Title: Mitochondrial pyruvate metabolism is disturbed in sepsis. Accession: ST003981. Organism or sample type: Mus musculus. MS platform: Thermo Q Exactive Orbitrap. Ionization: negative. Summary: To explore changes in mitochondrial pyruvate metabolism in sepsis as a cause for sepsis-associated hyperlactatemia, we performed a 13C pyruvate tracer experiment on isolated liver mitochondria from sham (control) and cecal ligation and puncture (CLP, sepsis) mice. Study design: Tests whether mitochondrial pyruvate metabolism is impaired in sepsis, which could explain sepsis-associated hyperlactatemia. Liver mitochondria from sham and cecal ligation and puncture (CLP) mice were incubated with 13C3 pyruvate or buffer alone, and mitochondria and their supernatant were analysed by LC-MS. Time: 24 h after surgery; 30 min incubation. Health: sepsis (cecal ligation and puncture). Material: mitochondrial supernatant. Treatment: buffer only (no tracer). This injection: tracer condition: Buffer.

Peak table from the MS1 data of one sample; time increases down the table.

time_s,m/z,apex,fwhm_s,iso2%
1315,342.226,4.4e5,30,-
1315,255.072,4.3e5,68,-
1315,241.108,3.5e5,9,-
1315,386.253,3.3e5,49,-
1315,100.004,2.9e5,104,-
1315,250.119,4.5e5,27,-
1318,194.118,7.3e5,30,-
1319,316.175,4.6e5,87,-
1319,241.107,3.5e5,5,-
1320,153.056,2.1e6,99,-
1321,240.069,3.8e5,17,-
1323,147.030,6.9e5,13,-
1323,211.097,5.3e5,40,-
1324,337.284,4.8e5,84,-
1327,272.186,6.2e6,24,-
1327,236.092,4.5e5,24,-
1328,284.222,4.4e6,28,-
1328,199.097,9.1e5,31,-
1328,159.122,6.6e5,43,-
1328,232.155,3.3e5,38,-
1330,231.106,5.1e5,19,-
1332,273.181,6.7e5,24,-
1332,158.119,7.2e6,101,-
1332,230.103,4.4e6,19,-
1332,198.113,2.7e6,58,-
1332,325.248,5.8e5,30,-
1332,213.169,3.4e5,32,-
1333,168.139,2.2e6,16,-
1333,125.061,2.0e6,52,-
1333,510.329,4.3e5,22,-
1333,314.232,3.0e5,22,-
1335,268.118,3.8e6,49,-
1335,286.238,2.4e6,29,-
1335,154.124,8.0e5,23,-
1335,185.082,3.3e6,54,-
1335,192.103,3.7e5,71,-
1335,169.050,3.6e5,7,-
1336,224.129,4.7e6,56,-
1336,201.124,1.5e6,19,-
1336,197.065,4.0e5,14,-
1336,256.191,3.2e5,63,-
1337,227.176,1.4e6,31,-
1338,287.241,3.5e5,28,-
1338,174.113,1.3e6,39,-
1338,231.171,5.1e5,27,-
1339,196.061,4.1e6,17,-
1339,169.050,3.3e5,4,-
1339,255.134,7.1e5,18,-
1339,225.132,6.6e5,32,-
1339,401.337,3.6e5,30,-
1341,226.108,1.8e6,59,-
1342,220.097,3.4e5,61,-
1342,241.127,7.5e5,28,-
1343,271.165,5.0e5,44,-
1344,240.123,5.3e6,62,-
1344,142.087,3.9e6,29,-
1345,168.989,1.1e6,14,-
1346,147.030,9.0e5,169,-
1347,357.274,3.2e5,42,-
1348,237.160,9.9e5,20,-
1348,212.979,6.4e5,12,-
1349,319.141,3.8e5,17,-
1349,213.124,3.0e6,17,-
1349,352.156,1.3e6,53,-
1349,314.269,8.1e5,18,-
1349,283.165,5.5e5,21,-
1349,155.108,4.2e5,38,-
1349,169.050,3.8e5,6,-
1349,346.160,2.9e5,16,-
1350,312.144,4.6e5,108,-
1351,254.085,8.9e5,19,-
1352,385.305,3.7e5,26,-
1353,266.139,1.6e6,20,-
1353,209.118,9.3e5,30,-
1353,311.196,3.3e5,47,-
1353,314.123,3.0e5,45,-
1354,274.201,1.3e6,39,-
1354,283.117,1.1e6,19,-
1354,169.050,3.8e5,3,-
1354,330.227,3.1e5,20,-
1355,269.186,3.4e5,84,-
1356,209.166,8.8e6,23,-
1357,246.134,7.0e5,31,-
1357,169.050,4.1e5,3,-
1357,299.160,3.4e5,25,-
1358,270.243,6.5e6,29,-
1358,255.171,4.7e5,39,-
1358,201.077,1.0e6,28,-
1359,169.050,3.5e5,3,-
1361,271.056,7.1e5,12,-
1361,270.080,5.0e5,14,-
1361,185.129,1.4e6,19,-
1363,212.137,1.0e6,23,-
1365,215.184,3.7e5,192,-
1365,260.149,7.7e6,17,-
1365,264.123,1.4e6,18,-
1366,209.129,7.0e5,22,-
1367,169.050,3.6e5,8,-
1367,356.206,8.8e5,25,-
1367,357.237,3.6e5,25,-
1368,278.115,1.8e6,19,-
1368,178.087,1.1e6,21,-
1369,149.061,3.5e5,17,-
1369,139.113,6.6e5,15,-
1370,284.185,3.2e6,17,-
1370,113.061,2.7e6,24,-
1370,302.159,1.1e6,26,-
1370,343.258,8.0e5,17,-
1370,501.281,5.1e5,14,-
1370,169.050,3.8e5,4,-
1370,321.129,3.0e5,13,-
1371,85.030,2.3e6,108,-
1371,183.102,3.0e6,16,-
1371,259.137,1.7e6,20,-
1371,330.154,7.5e5,20,-
1371,358.058,6.0e5,18,-
1372,280.112,5.4e5,18,-
1372,86.061,4.8e5,33,-
1372,169.050,3.6e5,9,-
1373,127.076,5.1e6,25,-
1373,115.076,2.1e6,20,-
1373,230.175,1.5e6,24,-
1373,299.196,3.6e5,89,-
1373,254.103,1.2e6,33,-
1373,285.189,5.4e5,18,-
1376,194.155,3.0e5,59,-
1377,73.029,4.6e6,4,-
1378,487.266,4.5e5,11,-
1378,212.123,4.0e5,8,-
1378,315.227,3.1e5,25,-
1378,292.154,3.0e5,26,-
1378,327.264,2.2e6,17,-
1378,455.275,1.7e6,14,-
1378,422.202,1.5e6,13,-
1378,471.271,9.3e5,12,-
1378,102.932,3.1e5,105,-
1379,156.139,1.9e6,16,-
1379,441.296,1.3e6,11,-
1379,294.131,1.2e6,13,-
1379,438.198,5.6e5,10,-
1379,457.291,5.5e5,14,-
1379,214.133,4.3e5,17,-
1379,441.260,6.6e5,11,-
1379,237.124,6.2e5,15,-
1379,426.268,4.8e5,9,-
1379,214.136,4.2e5,13,-
1380,310.237,3.7e5,16,-
1380,169.087,2.5e6,19,-
1380,230.128,4.7e5,15,-
1380,308.116,3.3e5,11,-
1381,188.093,2.1e6,35,-
1381,425.264,1.8e6,10,-
1381,125.097,8.3e5,26,-
1381,328.048,8.3e5,15,-
1381,226.136,5.6e5,9,-
1382,73.029,6.5e6,15,-
1382,498.318,6.0e5,13,-
1382,527.334,3.6e5,17,-
1382,252.087,2.9e5,25,-
1382,285.181,1.6e6,33,-
1382,226.138,8.4e5,3,-
1382,228.129,3.3e5,10,-
1383,401.228,3.5e5,9,-
1383,226.138,1.9e6,4,-
1383,485.286,3.8e5,18,-
1383,541.313,3.6e5,13,-
1384,499.302,4.1e5,21,-
1384,212.124,3.9e5,11,-
1384,293.222,3.9e5,67,-
1384,288.144,3.6e5,64,-
1384,483.307,3.4e5,20,-
1384,483.271,3.1e5,14,-
1384,440.284,1.1e6,10,-
1384,280.154,4.0e5,6,-
1384,336.147,3.9e5,17,-
1384,299.185,3.7e5,15,-
1385,511.339,6.9e5,19,-
1385,471.307,4.1e5,21,-
1385,310.125,3.1e5,18,-
1385,451.280,3.0e5,6,-
1386,241.107,6.3e5,49,-
1386,467.276,5.5e5,16,-
1386,439.280,4.3e6,11,-
1386,455.311,2.0e6,15,-
1386,525.318,3.3e5,28,-
1387,469.291,2.2e6,14,-
1387,220.134,7.7e5,23,-
1387,461.262,6.2e5,10,-
1387,415.244,5.7e5,13,-
1387,226.180,5.6e5,14,-
1387,512.334,5.3e5,12,-
1387,437.222,5.2e5,20,-
1387,280.154,4.6e5,7,-
1387,171.122,3.7e5,55,-
1387,513.318,3.7e5,27,-
1387,555.329,3.6e5,16,-
1388,386.253,3.3e5,22,-
1388,311.121,2.9e5,14,-
1388,453.296,9.0e6,12,-
1388,308.146,2.0e6,17,-
